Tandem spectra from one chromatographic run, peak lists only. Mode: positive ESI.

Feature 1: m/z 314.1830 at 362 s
msms = [(103.053, 36), (131.048, 100), (132.051, 9), (135.042, 5), (138.090, 26), (139.097, 5), (156.081, 3), (161.059, 17), (162.061, 3), (171.079, 5)]

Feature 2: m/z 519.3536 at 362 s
msms = [(141.065, 100), (142.066, 6), (184.073, 38), (202.016, 7), (252.268, 17), (264.269, 41), (282.279, 11), (417.311, 16), (418.318, 8), (517.365, 11)]

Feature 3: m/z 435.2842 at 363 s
msms = [(147.045, 15), (295.152, 30), (333.240, 100), (334.239, 22), (357.242, 43), (357.280, 41), (375.249, 66), (413.233, 20), (431.247, 54), (432.249, 24)]

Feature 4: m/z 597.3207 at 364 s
msms = [(95.086, 11), (98.985, 6), (109.102, 6), (137.131, 6), (155.009, 25), (173.024, 6), (175.147, 7), (263.239, 7), (337.273, 100), (338.279, 20)]

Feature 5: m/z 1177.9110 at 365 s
msms = [(339.269, 6), (357.279, 100), (358.282, 24), (359.285, 3), (375.290, 16), (376.294, 4), (767.581, 2), (785.591, 10), (786.595, 5)]

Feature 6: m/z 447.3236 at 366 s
msms = [(133.101, 40), (145.101, 30), (159.116, 28), (173.131, 35), (187.147, 42), (297.219, 37), (315.230, 100), (316.234, 25), (411.288, 75), (429.298, 75)]

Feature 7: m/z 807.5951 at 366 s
msms = [(357.278, 3), (413.267, 15), (414.268, 5), (415.282, 100), (416.285, 26), (417.288, 3), (433.292, 13), (434.296, 3)]

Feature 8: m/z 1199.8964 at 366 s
msms = [(413.267, 8), (414.272, 3), (415.282, 100), (416.285, 22), (417.289, 3), (433.293, 14), (434.295, 4), (807.575, 8), (808.583, 4)]

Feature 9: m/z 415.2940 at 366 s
msms = [(135.116, 17), (147.115, 12), (215.181, 11), (247.166, 12), (261.188, 12), (337.251, 11), (355.263, 13), (357.280, 23), (397.323, 13), (413.268, 100)]

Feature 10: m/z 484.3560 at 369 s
msms = [(110.058, 31), (175.149, 25), (192.102, 75), (201.162, 35), (215.180, 38), (229.159, 29), (321.257, 49), (339.269, 81), (448.322, 100), (449.325, 41)]

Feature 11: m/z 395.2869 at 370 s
msms = [(93.071, 57), (107.083, 57), (121.079, 53), (144.102, 70), (195.141, 51), (310.151, 52), (339.222, 60), (355.214, 54), (373.227, 60), (393.257, 100)]

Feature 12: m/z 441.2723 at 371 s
msms = [(95.085, 3), (98.983, 60), (155.010, 100), (156.012, 3), (173.022, 8), (175.152, 3), (189.128, 4), (268.261, 7), (269.265, 3), (299.256, 29)]

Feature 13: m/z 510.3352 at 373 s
msms = [(133.098, 42), (135.114, 38), (137.104, 54), (175.147, 42), (177.127, 47), (201.164, 91), (215.182, 48), (236.091, 100), (339.268, 72), (492.315, 38)]

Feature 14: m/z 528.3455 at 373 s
msms = [(149.131, 33), (161.132, 41), (175.148, 43), (177.127, 37), (201.164, 55), (215.180, 37), (236.092, 100), (321.258, 30), (339.266, 47), (492.312, 71)]

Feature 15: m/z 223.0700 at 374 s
msms = [(98.059, 23), (105.067, 21), (133.022, 23), (135.075, 21), (163.048, 21), (169.040, 33), (190.997, 100), (192.985, 32), (207.032, 45), (209.013, 70)]

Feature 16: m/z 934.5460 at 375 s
msms = [(171.108, 18), (187.107, 100), (290.079, 31), (387.134, 62), (473.326, 15), (500.217, 89), (501.228, 20), (613.303, 45), (614.301, 18), (684.333, 17)]

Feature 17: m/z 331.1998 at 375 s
msms = [(173.061, 18), (187.075, 13), (191.106, 36), (197.096, 29), (215.106, 100), (225.127, 37), (229.123, 22), (243.139, 21), (267.174, 41), (285.185, 59)]

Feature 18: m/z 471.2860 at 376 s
msms = [(107.083, 11), (155.018, 7), (178.050, 41), (189.167, 7), (191.185, 7), (196.061, 67), (203.175, 7), (299.259, 100), (300.259, 22), (433.254, 10)]

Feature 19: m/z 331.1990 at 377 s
msms = [(173.060, 22), (191.106, 26), (197.095, 25), (215.106, 100), (216.110, 16), (225.127, 28), (229.123, 18), (243.137, 23), (267.174, 34), (285.185, 48)]

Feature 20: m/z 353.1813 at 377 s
msms = [(95.084, 4), (119.086, 5), (129.071, 7), (147.118, 5), (173.066, 5), (247.936, 5), (307.168, 100), (308.168, 11), (309.180, 8), (325.181, 5)]

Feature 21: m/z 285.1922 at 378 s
msms = [(169.103, 12), (173.059, 30), (191.107, 13), (197.096, 34), (200.085, 20), (215.108, 100), (216.109, 17), (225.127, 20), (227.105, 12), (229.124, 14)]

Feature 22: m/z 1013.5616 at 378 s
msms = [(353.173, 100), (354.175, 21), (355.178, 3), (371.183, 12), (372.188, 2), (683.354, 3)]

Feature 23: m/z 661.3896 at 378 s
msms = [(191.106, 5), (215.107, 11), (243.138, 9), (267.176, 19), (285.185, 100), (286.187, 16), (289.143, 5), (303.196, 14), (331.191, 58), (332.194, 11)]

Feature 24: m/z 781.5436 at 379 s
msms = [(191.105, 8), (243.137, 7), (267.175, 12), (285.185, 100), (286.190, 15), (289.142, 6), (303.193, 13), (331.191, 100), (332.191, 22), (449.285, 5)]

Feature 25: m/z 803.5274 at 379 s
msms = [(261.222, 7), (285.187, 15), (299.260, 7), (331.191, 18), (397.310, 11), (471.307, 16), (472.258, 5), (472.310, 11), (473.324, 100), (474.328, 33)]

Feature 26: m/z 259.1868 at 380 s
msms = [(134.096, 18), (136.931, 22), (187.126, 18), (188.108, 24), (190.964, 28), (215.118, 100), (216.129, 23), (227.125, 18), (229.134, 38), (230.143, 56)]

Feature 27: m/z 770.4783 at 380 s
msms = [(261.216, 9), (299.258, 100), (300.268, 16), (379.227, 10), (393.262, 12), (393.295, 9), (422.278, 8), (440.279, 14), (441.322, 14), (443.271, 14)]

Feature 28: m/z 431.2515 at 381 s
msms = [(105.068, 34), (145.102, 25), (161.130, 25), (195.144, 22), (199.143, 20), (201.161, 18), (329.208, 100), (330.213, 33), (353.202, 29), (371.227, 32)]

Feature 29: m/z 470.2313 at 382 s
msms = [(163.040, 33), (175.075, 24), (187.076, 14), (189.090, 20), (196.062, 21), (201.089, 22), (205.050, 13), (229.123, 13), (257.153, 100), (258.157, 16)]

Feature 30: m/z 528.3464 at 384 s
msms = [(201.164, 17), (211.148, 15), (215.180, 26), (229.159, 20), (236.091, 45), (321.258, 31), (339.268, 59), (340.272, 16), (492.311, 100), (493.313, 35)]

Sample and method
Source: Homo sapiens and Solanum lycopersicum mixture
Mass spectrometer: maXis
Material: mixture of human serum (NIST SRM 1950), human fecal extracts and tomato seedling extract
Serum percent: 0
Extract: 70/30 methanol/water, SPE Oasis HLB
Data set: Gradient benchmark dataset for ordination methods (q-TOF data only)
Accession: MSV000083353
